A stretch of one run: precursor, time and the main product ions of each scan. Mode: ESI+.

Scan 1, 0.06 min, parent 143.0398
60.987 (0.02) 78.997 (0.06) 84.960 (0.47) 97.008 (0.24) 102.013 (0.08) 102.970 (0.09) 119.951 (0.01) 120.024 (1.00) 120.981 (0.03) 121.027 (0.02)

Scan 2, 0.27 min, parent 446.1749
143.032 (0.03) 206.090 (1.00) 207.094 (0.04) 248.101 (0.02) 308.123 (0.02) 326.133 (0.43) 327.136 (0.02) 446.175 (0.20)

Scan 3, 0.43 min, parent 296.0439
53.986 (0.05) 184.005 (0.06) 193.018 (0.42) 211.028 (0.68) 231.044 (0.10) 249.054 (0.08) 268.049 (1.00) 277.049 (0.28) 278.055 (0.09) 286.059 (0.63)

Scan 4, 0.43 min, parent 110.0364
65.039 (0.16) 73.938 (0.03) 77.999 (0.06) 87.004 (0.62) 88.005 (0.04) 96.010 (0.03) 110.036 (1.00)

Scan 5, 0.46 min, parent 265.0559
117.988 (0.05) 158.060 (0.03) 173.071 (0.07) 174.055 (0.19) 176.071 (0.10) 178.050 (0.17) 191.082 (0.07) 202.050 (0.16) 219.076 (0.10) 220.061 (0.20) 237.088 (0.02) 244.241 (0.02) 248.056 (0.16) 265.056 (1.00)

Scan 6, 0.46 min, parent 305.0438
92.932 (0.04) 190.204 (0.04) 231.045 (0.51) 249.055 (0.17) 259.040 (0.06) 277.049 (1.00) 295.060 (0.57)

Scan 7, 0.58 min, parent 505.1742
65.006 (0.01) 134.019 (0.18) 170.967 (0.01) 190.009 (0.01) 216.061 (0.07) 231.759 (0.01) 246.071 (0.17) 264.082 (1.00) 265.085 (0.02) 356.207 (0.01) 375.112 (0.02) 442.247 (0.01) 505.175 (0.19)

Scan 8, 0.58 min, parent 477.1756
128.002 (0.03) 146.013 (0.06) 164.023 (0.05) 200.060 (0.05) 218.070 (0.17) 228.054 (0.06) 258.065 (0.40) 276.075 (1.00) 277.079 (0.06) 294.085 (0.05) 347.112 (0.06) 388.130 (0.03) 459.165 (0.09) 477.176 (0.32)

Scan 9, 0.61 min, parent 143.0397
60.958 (0.01) 60.987 (0.03) 78.997 (0.06) 83.930 (0.02) 84.960 (0.42) 97.008 (0.23) 102.013 (0.08) 102.970 (0.08) 120.024 (1.00) 120.982 (0.01) 143.040 (0.02)

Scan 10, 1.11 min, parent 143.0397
60.958 (0.02) 60.987 (0.03) 78.997 (0.07) 84.960 (0.42) 97.008 (0.23) 102.013 (0.08) 102.970 (0.08) 120.024 (1.00) 120.981 (0.02) 143.040 (0.02)

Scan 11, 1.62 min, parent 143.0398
60.958 (0.02) 60.987 (0.03) 78.997 (0.07) 79.018 (0.01) 84.960 (0.38) 97.008 (0.27) 102.013 (0.08) 102.970 (0.06) 120.024 (1.00) 120.981 (0.02) 121.027 (0.02) 143.040 (0.02)

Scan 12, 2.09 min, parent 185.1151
77.024 (0.01) 84.960 (1.00) 102.971 (0.15) 120.981 (0.02) 125.986 (0.07) 132.042 (0.02) 143.997 (0.10) 162.008 (0.03) 185.115 (0.19)

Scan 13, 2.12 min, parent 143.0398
60.958 (0.03) 60.987 (0.03) 78.997 (0.06) 79.018 (0.01) 84.960 (0.26) 97.008 (0.24) 102.013 (0.07) 102.970 (0.04) 120.024 (1.00) 120.981 (0.02) 121.027 (0.01) 143.040 (0.02)

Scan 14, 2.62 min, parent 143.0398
60.958 (0.05) 60.987 (0.02) 78.997 (0.06) 79.018 (0.05) 84.960 (0.15) 88.023 (0.02) 97.008 (0.25) 102.013 (0.07) 102.970 (0.03) 120.024 (1.00) 121.027 (0.01) 143.040 (0.02)

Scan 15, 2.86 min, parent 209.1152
84.960 (1.00) 85.963 (0.13) 86.956 (0.04) 102.970 (0.13) 125.986 (0.06) 143.997 (0.07) 149.060 (0.05) 194.123 (0.04) 209.115 (0.45)

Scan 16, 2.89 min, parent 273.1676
83.882 (0.04) 84.960 (0.07) 208.955 (0.22) 226.965 (0.05) 232.929 (0.21) 265.951 (0.05) 273.168 (1.00)

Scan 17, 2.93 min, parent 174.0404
67.099 (0.08) 73.073 (0.07) 73.942 (0.07) 75.010 (0.07) 122.019 (0.57) 132.003 (0.08) 132.081 (0.14) 140.839 (0.07) 148.977 (0.08) 150.014 (0.63) 151.025 (0.18) 168.984 (0.10) 169.035 (1.00)

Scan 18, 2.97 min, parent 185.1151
60.958 (0.03) 71.925 (0.02) 84.960 (1.00) 102.971 (0.17) 119.849 (0.03) 120.964 (0.03) 120.981 (0.05) 143.997 (0.16) 162.008 (0.11) 185.115 (0.65)

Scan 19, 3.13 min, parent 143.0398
56.965 (0.01) 60.958 (0.05) 60.987 (0.02) 70.013 (0.04) 78.997 (0.06) 79.018 (0.17) 84.960 (0.12) 88.023 (0.07) 97.008 (0.25) 102.013 (0.07) 102.971 (0.02) 120.024 (1.00) 121.027 (0.01) 143.040 (0.02)

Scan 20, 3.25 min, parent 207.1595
84.960 (1.00) 102.970 (0.16) 120.981 (0.04) 125.986 (0.16) 143.997 (0.22) 149.060 (0.02) 162.007 (0.02) 184.970 (0.03)

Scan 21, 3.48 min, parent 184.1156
60.958 (0.73) 61.011 (0.16) 77.006 (0.15) 79.021 (0.19) 81.070 (0.26) 84.960 (1.00) 93.037 (0.15) 95.016 (0.50) 101.984 (0.21) 102.970 (0.16) 119.995 (0.15) 143.997 (0.18) 161.099 (0.32) 162.007 (0.08)

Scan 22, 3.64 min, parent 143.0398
56.965 (0.02) 60.958 (0.07) 60.987 (0.03) 70.013 (0.05) 78.997 (0.06) 79.018 (0.21) 84.960 (0.12) 88.023 (0.09) 97.008 (0.25) 102.013 (0.08) 102.970 (0.02) 120.024 (1.00) 121.027 (0.01) 143.040 (0.02)

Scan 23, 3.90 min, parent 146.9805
64.928 (0.18) 64.955 (0.06) 97.008 (0.08) 102.990 (0.04) 105.954 (0.04) 122.019 (0.28) 123.023 (0.22) 123.965 (0.96) 124.015 (1.00) 130.029 (0.15) 142.026 (0.08)

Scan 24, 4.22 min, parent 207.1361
84.960 (1.00) 102.970 (0.14) 120.981 (0.04) 125.986 (0.17) 143.997 (0.26) 162.008 (0.02) 184.970 (0.02) 207.137 (0.03)

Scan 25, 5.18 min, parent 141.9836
56.965 (0.10) 58.961 (0.03) 59.931 (0.08) 60.958 (0.18) 70.013 (0.22) 72.937 (0.07) 75.100 (0.05) 78.997 (0.07) 79.018 (1.00) 88.023 (0.45) 97.008 (0.19) 102.013 (0.09) 118.968 (0.48) 120.024 (0.91)

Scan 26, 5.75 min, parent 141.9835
56.965 (0.15) 58.961 (0.09) 59.931 (0.18) 60.958 (0.33) 70.013 (0.24) 72.938 (0.08) 75.100 (0.09) 78.997 (0.05) 79.018 (1.00) 88.023 (0.46) 97.008 (0.17) 113.964 (0.05) 118.968 (0.85) 120.024 (0.84)

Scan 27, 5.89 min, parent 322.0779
91.057 (0.02) 266.999 (0.03) 281.051 (0.10) 283.030 (0.13) 299.062 (1.00) 300.062 (0.13)

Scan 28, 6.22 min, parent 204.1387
72.937 (0.07) 90.948 (0.02) 113.964 (1.00) 121.957 (0.02) 123.914 (0.01) 131.974 (0.40) 139.983 (0.06) 154.990 (0.08) 163.097 (0.02) 204.139 (0.63)

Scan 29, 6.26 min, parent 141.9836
56.965 (0.09) 58.961 (0.02) 59.931 (0.04) 60.045 (0.02) 60.958 (0.06) 61.008 (0.02) 70.013 (0.23) 72.938 (0.02) 75.100 (0.02) 79.018 (1.00) 88.023 (0.44) 97.008 (0.03) 118.968 (0.22) 120.024 (0.14)

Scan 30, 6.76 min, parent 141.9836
56.965 (0.08) 59.931 (0.03) 60.958 (0.05) 70.013 (0.17) 72.938 (0.02) 75.100 (0.01) 79.018 (1.00) 88.023 (0.47) 118.968 (0.18) 120.024 (0.06)

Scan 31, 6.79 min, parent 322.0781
99.019 (0.04) 272.821 (0.04) 281.051 (0.15) 283.033 (0.05) 299.062 (1.00) 300.061 (0.14) 308.777 (0.04)

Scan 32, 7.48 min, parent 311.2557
77.898 (0.04) 92.017 (0.03) 105.115 (0.04) 188.026 (0.04) 311.255 (1.00)

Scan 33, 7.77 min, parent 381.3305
129.048 (0.11) 145.043 (0.25) 152.163 (0.05) 181.016 (0.05) 195.913 (0.05) 355.108 (0.05) 381.331 (1.00)

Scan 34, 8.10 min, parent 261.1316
54.976 (0.04) 127.074 (0.05) 261.131 (1.00)

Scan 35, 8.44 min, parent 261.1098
55.076 (0.13) 58.066 (0.17) 261.109 (1.00)

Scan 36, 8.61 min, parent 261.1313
66.033 (0.04) 192.801 (0.05) 261.131 (1.00)

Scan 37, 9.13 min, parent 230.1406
58.066 (0.10) 125.850 (0.06) 135.920 (0.06) 148.087 (0.14) 151.872 (0.07) 230.142 (1.00)

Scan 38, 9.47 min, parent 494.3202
57.070 (0.28) 57.958 (0.03) 132.827 (0.04) 217.216 (0.04) 253.042 (0.66) 263.914 (0.05) 309.104 (0.60) 310.107 (0.06) 365.169 (1.00) 366.170 (0.18) 384.156 (0.04) 421.232 (0.39)

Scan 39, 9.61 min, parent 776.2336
73.047 (0.49) 91.058 (1.00) 149.045 (0.12) 167.056 (0.37) 223.064 (0.35) 225.043 (0.31) 281.051 (0.14) 285.010 (0.55) 299.062 (0.68) 355.071 (0.81) 356.072 (0.15) 359.029 (0.41) 371.102 (0.27) 429.090 (0.14)

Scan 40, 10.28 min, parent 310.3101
80.066 (0.03) 140.959 (0.03) 142.955 (0.07) 156.954 (0.03) 157.161 (0.03) 160.965 (0.05) 216.241 (0.04) 244.982 (0.05) 246.977 (0.42) 252.201 (0.03) 264.987 (0.16) 310.309 (1.00)

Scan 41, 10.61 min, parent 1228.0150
55.962 (0.04) 63.899 (0.04) 87.869 (0.04) 102.879 (0.06) 193.987 (0.05) 251.823 (0.05) 281.295 (0.30) 282.279 (1.00) 299.306 (0.23) 309.327 (0.35) 310.310 (0.98) 327.338 (0.20) 388.823 (0.06) 565.567 (0.33)

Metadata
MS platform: Q Exactive
Run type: standard
Material: Sigma chemical standard mixture
Method: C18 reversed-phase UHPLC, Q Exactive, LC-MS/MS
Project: ONR - Primary - Standards
Repository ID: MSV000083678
